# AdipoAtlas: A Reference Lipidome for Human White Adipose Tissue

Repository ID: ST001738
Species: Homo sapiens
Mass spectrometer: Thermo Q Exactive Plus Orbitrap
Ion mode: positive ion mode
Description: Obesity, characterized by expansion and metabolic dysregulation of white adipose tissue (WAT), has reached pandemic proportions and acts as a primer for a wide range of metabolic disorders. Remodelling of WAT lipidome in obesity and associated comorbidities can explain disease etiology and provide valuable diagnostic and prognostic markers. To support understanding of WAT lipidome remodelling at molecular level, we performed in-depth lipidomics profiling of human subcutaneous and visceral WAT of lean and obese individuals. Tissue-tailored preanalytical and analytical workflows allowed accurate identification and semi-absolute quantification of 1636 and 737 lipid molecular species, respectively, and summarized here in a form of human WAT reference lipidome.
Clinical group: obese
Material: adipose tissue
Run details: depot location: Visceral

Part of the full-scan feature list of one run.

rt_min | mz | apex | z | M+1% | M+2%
31.68 | 144.982 | 1.2e7 | - | - | -
31.73 | 103.956 | 3.2e6 | - | - | -
31.74 | 199.189 | 2.2e6 | - | - | -
31.75 | 100.076 | 4.4e6 | - | - | -
31.75 | 214.085 | 2.6e6 | - | - | -
31.76 | 149.023 | 3.2e6 | - | - | -
31.78 | 158.027 | 2.8e7 | - | - | -
31.78 | 103.956 | 3.1e6 | - | - | -
31.80 | 149.023 | 3.2e6 | - | - | -
31.80 | 214.085 | 2.5e6 | - | - | -
31.81 | 158.027 | 3.0e7 | - | - | -
31.81 | 141.000 | 8.6e6 | - | - | -
31.82 | 214.084 | 3.0e6 | - | - | -
31.85 | 100.076 | 4.6e6 | - | - | -
31.86 | 144.982 | 1.3e7 | - | - | -
31.86 | 103.956 | 3.0e6 | - | - | -
31.90 | 144.982 | 1.2e7 | - | - | -
31.91 | 158.027 | 2.9e7 | 1 | 7 | -
31.91 | 100.076 | 4.2e6 | - | - | -
31.92 | 149.023 | 3.2e6 | - | - | -
31.92 | 103.956 | 3.2e6 | - | - | -
31.93 | 141.000 | 9.0e6 | - | - | -
31.93 | 199.189 | 2.2e6 | - | - | -
31.94 | 177.055 | 2.3e6 | - | - | -
31.99 | 158.027 | 2.9e7 | - | - | -
32.01 | 149.023 | 3.4e6 | - | - | -
32.02 | 144.982 | 1.2e7 | - | - | -
32.04 | 226.951 | 5.0e6 | - | - | -
32.05 | 141.000 | 8.7e6 | - | - | -
32.05 | 149.023 | 3.2e6 | - | - | -
32.07 | 144.982 | 1.2e7 | - | - | -
32.07 | 100.076 | 4.2e6 | - | - | -
32.08 | 158.027 | 2.8e7 | - | - | -
32.09 | 149.023 | 3.4e6 | - | - | -
32.11 | 100.076 | 4.6e6 | - | - | -
32.12 | 214.085 | 2.6e6 | - | - | -
32.14 | 199.189 | 2.2e6 | - | - | -
32.17 | 103.956 | 3.6e6 | 1 | 3 | 46
32.18 | 214.095 | 2.8e6 | - | - | -
32.19 | 158.027 | 2.9e7 | 1 | 6 | -
32.22 | 144.982 | 1.2e7 | - | - | -
32.22 | 149.024 | 2.8e6 | - | - | -
32.24 | 149.023 | 3.7e6 | - | - | -
32.25 | 158.027 | 3.0e7 | - | - | -
32.25 | 214.084 | 2.7e6 | - | - | -
32.26 | 141.000 | 9.0e6 | - | - | -
32.26 | 100.076 | 4.3e6 | - | - | -
32.31 | 214.095 | 2.7e6 | - | - | -
32.34 | 144.982 | 1.3e7 | - | - | -
32.35 | 159.011 | 2.6e6 | - | - | -
32.38 | 214.085 | 2.5e6 | - | - | -
32.39 | 103.956 | 3.2e6 | - | - | -
32.46 | 100.076 | 4.4e6 | - | - | -
32.46 | 149.023 | 3.5e6 | - | - | -
32.50 | 198.185 | 1.7e7 | - | - | -
32.52 | 158.027 | 2.8e7 | - | - | -
32.54 | 141.000 | 9.1e6 | - | - | -
32.54 | 103.956 | 3.3e6 | - | - | -
32.54 | 177.055 | 2.1e6 | - | - | -
32.57 | 214.095 | 2.4e6 | - | - | -
32.58 | 158.027 | 3.0e7 | - | - | -
32.58 | 199.189 | 2.2e6 | - | - | -
32.59 | 177.055 | 2.2e6 | - | - | -
32.60 | 103.132 | 8.5e6 | - | - | -
32.60 | 214.085 | 2.6e6 | - | - | -
32.62 | 214.085 | 3.0e6 | - | - | -
32.63 | 214.095 | 2.2e6 | - | - | -
32.69 | 141.000 | 8.8e6 | - | - | -
32.69 | 149.023 | 3.5e6 | - | - | -
32.70 | 100.076 | 4.5e6 | - | - | -
32.75 | 158.027 | 2.9e7 | - | - | -
32.75 | 149.023 | 3.3e6 | - | - | -
32.76 | 100.076 | 4.0e6 | - | - | -
32.76 | 214.095 | 2.4e6 | - | - | -
32.78 | 144.982 | 1.2e7 | - | - | -
32.78 | 103.956 | 3.3e6 | - | - | -
32.78 | 212.074 | 2.0e6 | - | - | -
32.79 | 177.055 | 2.0e6 | - | - | -
32.80 | 199.189 | 2.2e6 | - | - | -
32.81 | 159.011 | 2.6e6 | - | - | -
32.82 | 100.076 | 4.3e6 | - | - | -
32.82 | 158.027 | 2.8e7 | - | - | -
32.82 | 1194.042 | 4.7e6 | 1 | 80 | 34
32.82 | 149.023 | 3.3e6 | - | - | -
32.84 | 144.982 | 1.2e7 | - | - | -
32.84 | 103.956 | 3.1e6 | - | - | -
32.87 | 1189.087 | 3.1e6 | 1 | 80 | -
32.89 | 1210.016 | 2.2e6 | - | - | -
32.90 | 149.023 | 3.3e6 | - | - | -
32.91 | 100.076 | 4.1e6 | - | - | -
32.91 | 212.074 | 2.3e6 | - | - | -
32.95 | 141.000 | 9.0e6 | - | - | -
33.00 | 103.956 | 3.5e6 | - | - | -
33.00 | 199.189 | 2.1e6 | 1 | 9 | -
33.01 | 158.027 | 2.8e7 | - | - | -
33.01 | 214.084 | 2.5e6 | - | - | -
33.02 | 103.956 | 3.2e6 | - | - | -
33.02 | 177.055 | 2.2e6 | - | - | -
33.02 | 199.189 | 2.2e6 | - | - | -
33.03 | 100.076 | 4.1e6 | - | - | -
33.11 | 103.956 | 3.5e6 | 1 | 3 | -
33.11 | 214.085 | 3.3e6 | - | - | -
33.11 | 988.926 | 2.1e6 | 1 | 70 | -
33.12 | 993.882 | 2.0e6 | - | - | -
33.14 | 216.085 | 1.7e7 | - | - | -
33.15 | 149.023 | 3.3e6 | - | - | -
33.19 | 100.076 | 4.4e6 | - | - | -
33.20 | 103.956 | 3.4e6 | - | - | -
33.20 | 159.030 | 2.0e6 | - | - | -
33.26 | 177.055 | 2.3e6 | - | - | -
33.27 | 199.189 | 2.4e6 | 1 | 7 | -
33.28 | 214.084 | 2.6e6 | - | - | -
33.29 | 144.982 | 1.4e7 | - | - | -
33.30 | 159.030 | 2.1e6 | - | - | -
33.32 | 100.076 | 4.7e6 | - | - | -
33.33 | 141.000 | 8.8e6 | - | - | -
33.33 | 214.084 | 2.6e6 | - | - | -
33.34 | 149.023 | 3.5e6 | - | - | -
33.37 | 158.027 | 3.0e7 | - | - | -
33.37 | 144.982 | 1.3e7 | - | - | -
33.38 | 103.956 | 3.7e6 | - | - | -
33.38 | 177.055 | 2.2e6 | - | - | -
33.41 | 158.027 | 2.7e7 | - | - | -
33.42 | 144.982 | 1.3e7 | - | - | -
33.42 | 103.956 | 3.5e6 | - | - | -
33.42 | 177.055 | 2.3e6 | - | - | -
33.44 | 214.095 | 2.7e6 | - | - | -
33.46 | 141.000 | 8.3e6 | - | - | -
33.46 | 100.076 | 4.4e6 | 1 | 13 | -
33.46 | 149.023 | 3.6e6 | - | - | -
33.46 | 212.074 | 2.3e6 | - | - | -
33.49 | 141.000 | 8.4e6 | - | - | -
33.50 | 144.982 | 1.4e7 | - | - | -
33.51 | 214.084 | 2.6e6 | - | - | -
33.58 | 214.085 | 2.7e6 | - | - | -
33.58 | 159.030 | 2.0e6 | - | - | -
33.59 | 149.023 | 3.4e6 | - | - | -
33.65 | 149.023 | 3.5e6 | - | - | -
33.68 | 103.956 | 3.5e6 | - | - | -
33.69 | 214.085 | 2.6e6 | - | - | -
33.71 | 158.027 | 3.0e7 | - | - | -
33.75 | 214.085 | 2.4e6 | - | - | -
33.78 | 212.074 | 2.2e6 | - | - | -
33.79 | 141.000 | 9.2e6 | - | - | -
33.79 | 103.956 | 3.9e6 | - | - | -
33.80 | 146.980 | 6.5e6 | - | - | -
33.80 | 149.023 | 3.4e6 | - | - | -
33.84 | 177.055 | 2.3e6 | - | - | -
33.85 | 199.189 | 2.3e6 | - | - | -
33.87 | 214.095 | 2.5e6 | - | - | -
33.87 | 159.011 | 2.1e6 | - | - | -
33.89 | 158.027 | 2.9e7 | - | - | -
33.89 | 214.084 | 3.0e6 | - | - | -
33.90 | 100.076 | 4.8e6 | 1 | 11 | -
33.90 | 177.055 | 2.1e6 | - | - | -
33.93 | 103.956 | 3.6e6 | - | - | -
33.93 | 149.023 | 3.4e6 | - | - | -
33.93 | 105.954 | 1.9e6 | - | - | -
33.94 | 144.982 | 1.4e7 | - | - | -
33.94 | 146.980 | 6.4e6 | - | - | -
33.96 | 214.084 | 2.6e6 | - | - | -
33.97 | 177.055 | 2.1e6 | - | - | -
33.98 | 149.023 | 3.5e6 | - | - | -
33.98 | 159.011 | 2.2e6 | - | - | -
33.99 | 145.017 | 2.1e6 | 1 | 7 | -
34.00 | 144.982 | 1.3e7 | - | - | -
34.01 | 103.956 | 3.4e6 | 1 | 3 | -
34.03 | 214.095 | 2.7e6 | - | - | -
34.05 | 212.074 | 2.4e6 | - | - | -
34.08 | 100.076 | 4.5e6 | - | - | -
34.09 | 149.023 | 3.5e6 | - | - | -
34.10 | 158.027 | 2.9e7 | 1 | 6 | -
34.10 | 103.956 | 3.9e6 | 1 | 3 | -
34.12 | 144.982 | 1.4e7 | - | - | -
34.12 | 214.085 | 2.6e6 | - | - | -
34.14 | 149.023 | 3.3e6 | - | - | -
34.19 | 100.076 | 4.4e6 | - | - | -
34.20 | 177.055 | 2.1e6 | - | - | -
34.22 | 144.982 | 1.4e7 | - | - | -
34.22 | 199.189 | 2.3e6 | - | - | -
34.25 | 146.980 | 6.7e6 | - | - | -
34.26 | 103.956 | 3.6e6 | - | - | -
34.27 | 177.055 | 2.1e6 | - | - | -
34.31 | 198.185 | 1.6e7 | - | - | -
34.31 | 214.085 | 2.6e6 | - | - | -
34.32 | 149.023 | 3.5e6 | - | - | -
34.33 | 158.027 | 2.9e7 | 1 | 6 | -
34.34 | 103.956 | 3.7e6 | - | - | -
34.35 | 149.023 | 3.5e6 | - | - | -
34.36 | 144.982 | 1.4e7 | - | - | -
34.36 | 141.000 | 8.9e6 | - | - | -
34.36 | 100.076 | 4.4e6 | - | - | -
34.38 | 103.956 | 3.7e6 | - | - | -
34.39 | 216.085 | 1.7e7 | - | - | -
34.40 | 100.076 | 4.0e6 | - | - | -
34.41 | 214.085 | 2.9e6 | - | - | -
34.44 | 103.956 | 3.9e6 | - | - | -
34.45 | 144.982 | 1.5e7 | - | - | -
34.52 | 158.027 | 3.0e7 | - | - | -
34.52 | 141.000 | 9.5e6 | - | - | -
34.52 | 100.076 | 4.3e6 | - | - | -
34.52 | 103.956 | 3.9e6 | - | - | -
34.53 | 214.085 | 2.5e6 | - | - | -
34.57 | 199.189 | 2.3e6 | 1 | 7 | -
34.60 | 149.023 | 3.5e6 | - | - | -
34.61 | 159.011 | 2.8e6 | - | - | -
34.62 | 158.027 | 2.8e7 | - | - | -
34.63 | 177.055 | 2.1e6 | - | - | -
34.65 | 100.076 | 4.3e6 | - | - | -
34.65 | 214.085 | 2.5e6 | - | - | -
34.67 | 141.000 | 9.2e6 | - | - | -
34.68 | 214.084 | 3.0e6 | - | - | -
34.70 | 158.027 | 2.6e7 | - | - | -
34.73 | 144.982 | 1.4e7 | - | - | -
34.76 | 158.027 | 2.6e7 | - | - | -
34.76 | 100.076 | 4.1e6 | - | - | -
34.78 | 164.013 | 2.0e6 | 1 | 5 | -
34.79 | 103.132 | 7.7e6 | - | - | -
34.80 | 149.023 | 3.4e6 | - | - | -
34.81 | 214.095 | 2.8e6 | - | - | -
34.82 | 214.084 | 2.2e6 | - | - | -
34.83 | 141.000 | 8.9e6 | - | - | -
34.83 | 214.085 | 2.7e6 | - | - | -
34.84 | 158.027 | 2.9e7 | - | - | -
34.86 | 100.076 | 4.0e6 | - | - | -
34.89 | 144.982 | 1.5e7 | - | - | -
34.90 | 103.956 | 3.8e6 | - | - | -
34.90 | 145.017 | 2.0e6 | - | - | -
34.91 | 177.055 | 2.2e6 | - | - | -
34.93 | 214.084 | 2.8e6 | - | - | -
34.93 | 141.000 | 9.1e6 | - | - | -
34.93 | 159.030 | 2.1e6 | - | - | -
34.94 | 100.076 | 4.1e6 | - | - | -
34.94 | 214.084 | 2.4e6 | - | - | -
34.96 | 100.076 | 4.4e6 | - | - | -
34.97 | 141.000 | 8.7e6 | - | - | -
34.97 | 103.956 | 3.6e6 | - | - | -
34.97 | 199.189 | 2.2e6 | 1 | 8 | -
35.01 | 103.956 | 3.6e6 | - | - | -
35.03 | 158.027 | 2.7e7 | - | - | -
35.03 | 214.095 | 3.0e6 | - | - | -
35.04 | 226.951 | 4.9e6 | - | - | -
35.06 | 158.027 | 2.9e7 | - | - | -
35.06 | 149.023 | 3.6e6 | - | - | -
35.06 | 103.956 | 3.5e6 | - | - | -
35.06 | 177.055 | 2.0e6 | - | - | -
35.07 | 214.084 | 2.8e6 | - | - | -
35.09 | 144.982 | 1.5e7 | - | - | -
35.10 | 103.956 | 3.7e6 | - | - | -
35.12 | 212.074 | 2.3e6 | - | - | -
35.12 | 214.085 | 2.3e6 | - | - | -
35.16 | 100.076 | 4.2e6 | - | - | -
35.16 | 214.084 | 2.7e6 | - | - | -
35.18 | 159.030 | 1.9e6 | - | - | -
35.20 | 100.076 | 4.5e6 | - | - | -
35.21 | 158.027 | 2.9e7 | - | - | -
35.21 | 103.956 | 3.8e6 | - | - | -
35.24 | 149.023 | 3.4e6 | - | - | -
35.26 | 198.185 | 1.6e7 | 1 | 15 | -
35.26 | 164.013 | 2.2e6 | - | - | -
35.26 | 145.017 | 2.1e6 | - | - | -
35.28 | 158.027 | 2.9e7 | - | - | -
35.28 | 141.000 | 8.9e6 | - | - | -
35.29 | 214.084 | 2.6e6 | - | - | -
35.30 | 103.956 | 3.7e6 | - | - | -
35.32 | 177.055 | 2.2e6 | - | - | -
35.34 | 141.000 | 8.8e6 | - | - | -
35.36 | 146.980 | 7.2e6 | - | - | -
35.36 | 103.956 | 3.7e6 | - | - | -
35.36 | 199.189 | 2.2e6 | - | - | -
35.37 | 100.076 | 4.1e6 | - | - | -
35.37 | 144.982 | 1.5e7 | - | - | -
35.37 | 177.055 | 2.2e6 | - | - | -
35.38 | 158.027 | 3.0e7 | - | - | -
35.38 | 214.085 | 2.8e6 | - | - | -
35.39 | 149.023 | 3.3e6 | - | - | -
35.42 | 216.085 | 1.7e7 | - | - | -
35.42 | 141.000 | 9.2e6 | - | - | -
35.44 | 149.023 | 3.3e6 | - | - | -
35.44 | 214.084 | 2.7e6 | - | - | -
35.44 | 279.159 | 2.2e6 | - | - | -
35.44 | 214.085 | 2.1e6 | - | - | -
35.45 | 103.956 | 4.1e6 | - | - | -
35.46 | 144.982 | 1.5e7 | - | - | -
35.46 | 149.023 | 3.2e6 | - | - | -
35.48 | 214.095 | 2.5e6 | - | - | -
35.48 | 159.011 | 2.2e6 | - | - | -
35.48 | 199.189 | 2.0e6 | 1 | 10 | -
35.49 | 100.076 | 4.0e6 | - | - | -
35.49 | 149.023 | 3.3e6 | - | - | -
35.51 | 149.023 | 3.2e6 | - | - | -
35.52 | 141.000 | 8.8e6 | - | - | -
35.53 | 100.076 | 4.4e6 | - | - | -
35.54 | 105.954 | 1.9e6 | - | - | -
35.56 | 149.023 | 3.4e6 | - | - | -
35.57 | 103.956 | 4.2e6 | 1 | 3 | 48
35.61 | 198.185 | 1.6e7 | - | - | -
35.62 | 158.027 | 3.0e7 | - | - | -
35.63 | 145.017 | 2.1e6 | - | - | -
35.63 | 214.085 | 2.5e6 | - | - | -
35.64 | 144.982 | 1.6e7 | - | - | -
35.64 | 103.956 | 4.0e6 | - | - | -
35.65 | 158.027 | 3.0e7 | 1 | 7 | -
35.65 | 141.000 | 9.0e6 | - | - | -
35.66 | 214.085 | 2.9e6 | - | - | -
35.68 | 214.084 | 2.8e6 | - | - | -
35.69 | 100.076 | 4.3e6 | - | - | -
35.72 | 100.076 | 4.5e6 | - | - | -
35.73 | 141.000 | 9.0e6 | - | - | -
35.74 | 103.956 | 4.1e6 | - | - | -
35.74 | 159.030 | 2.0e6 | - | - | -
35.76 | 144.982 | 1.4e7 | - | - | -
35.81 | 159.011 | 2.4e6 | - | - | -
35.82 | 145.017 | 2.0e6 | - | - | -
35.83 | 100.076 | 4.2e6 | - | - | -
35.84 | 141.000 | 8.8e6 | - | - | -
35.84 | 103.956 | 4.2e6 | - | - | -
35.85 | 199.189 | 2.2e6 | - | - | -
35.86 | 214.085 | 2.3e6 | - | - | -
35.88 | 100.076 | 4.0e6 | - | - | -
35.91 | 149.023 | 3.7e6 | - | - | -
35.92 | 158.027 | 3.0e7 | - | - | -
35.94 | 164.013 | 2.1e6 | - | - | -
35.95 | 100.076 | 4.5e6 | - | - | -
35.96 | 149.023 | 3.0e6 | - | - | -
35.98 | 144.982 | 1.4e7 | - | - | -
36.03 | 105.954 | 2.0e6 | - | - | -
36.05 | 103.956 | 3.9e6 | - | - | -
36.06 | 158.027 | 2.7e7 | - | - | -
36.11 | 149.023 | 3.5e6 | - | - | -
36.11 | 177.055 | 2.4e6 | - | - | -
36.14 | 100.076 | 4.4e6 | - | - | -
36.14 | 199.189 | 2.2e6 | - | - | -
36.16 | 158.027 | 3.0e7 | - | - | -
36.16 | 141.000 | 9.0e6 | - | - | -
36.17 | 100.076 | 4.5e6 | - | - | -
36.17 | 103.956 | 4.1e6 | - | - | -
36.18 | 144.982 | 1.6e7 | - | - | -
36.19 | 226.952 | 4.4e6 | - | - | -
36.20 | 144.982 | 1.3e7 | - | - | -
36.21 | 141.000 | 8.8e6 | - | - | -
36.22 | 214.084 | 2.5e6 | - | - | -
36.24 | 149.023 | 3.5e6 | - | - | -
36.25 | 158.027 | 2.9e7 | - | - | -
36.25 | 100.076 | 4.2e6 | - | - | -
36.27 | 141.000 | 8.8e6 | - | - | -
36.27 | 149.023 | 3.4e6 | - | - | -
36.28 | 100.076 | 4.3e6 | - | - | -
36.32 | 158.027 | 2.9e7 | - | - | -
36.32 | 103.956 | 4.1e6 | - | - | -
36.33 | 214.084 | 2.8e6 | - | - | -
36.37 | 214.085 | 2.8e6 | - | - | -
36.37 | 199.189 | 2.1e6 | - | - | -
36.38 | 159.030 | 2.0e6 | - | - | -
36.39 | 100.076 | 4.3e6 | - | - | -
36.39 | 103.956 | 4.1e6 | - | - | -
36.39 | 149.023 | 3.3e6 | - | - | -
36.40 | 158.027 | 3.1e7 | - | - | -
36.40 | 216.085 | 1.7e7 | - | - | -
36.40 | 144.982 | 1.6e7 | - | - | -
36.41 | 141.000 | 9.1e6 | - | - | -
36.41 | 105.954 | 2.0e6 | - | - | -
36.42 | 144.982 | 1.6e7 | - | - | -
36.44 | 214.084 | 2.7e6 | - | - | -
36.45 | 103.956 | 4.0e6 | - | - | -
36.46 | 100.076 | 4.2e6 | - | - | -
36.47 | 159.030 | 2.1e6 | - | - | -
36.50 | 214.084 | 2.7e6 | - | - | -
36.51 | 226.951 | 4.4e6 | - | - | -
36.52 | 103.956 | 4.1e6 | - | - | -
36.52 | 144.982 | 1.6e7 | - | - | -
36.52 | 149.023 | 3.5e6 | - | - | -
36.53 | 159.011 | 2.4e6 | - | - | -
36.53 | 145.017 | 2.3e6 | - | - | -
36.53 | 164.013 | 2.1e6 | - | - | -
36.55 | 105.954 | 2.1e6 | - | - | -
36.59 | 100.076 | 4.4e6 | - | - | -
36.59 | 199.189 | 2.3e6 | - | - | -
36.60 | 164.013 | 2.0e6 | - | - | -
36.62 | 159.030 | 2.1e6 | - | - | -
36.63 | 149.023 | 3.3e6 | - | - | -
36.63 | 214.095 | 2.8e6 | 1 | 9 | -
36.63 | 177.055 | 2.1e6 | - | - | -
36.65 | 105.954 | 2.0e6 | - | - | -
36.66 | 100.076 | 4.1e6 | - | - | -
36.67 | 144.982 | 1.6e7 | - | - | -
36.69 | 158.027 | 2.9e7 | - | - | -
36.69 | 198.185 | 1.6e7 | - | - | -
36.69 | 141.000 | 9.0e6 | - | - | -
36.69 | 214.085 | 3.0e6 | - | - | -
36.70 | 100.076 | 4.5e6 | - | - | -
36.73 | 149.023 | 3.5e6 | - | - | -
36.75 | 158.027 | 2.9e7 | 1 | 7 | -
36.75 | 214.095 | 2.8e6 | - | - | -
36.76 | 103.956 | 4.7e6 | - | - | -
36.76 | 100.076 | 4.2e6 | - | - | -
36.76 | 214.085 | 2.6e6 | - | - | -
36.77 | 141.000 | 8.9e6 | - | - | -
36.78 | 149.023 | 3.5e6 | - | - | -
36.78 | 212.074 | 2.3e6 | - | - | -
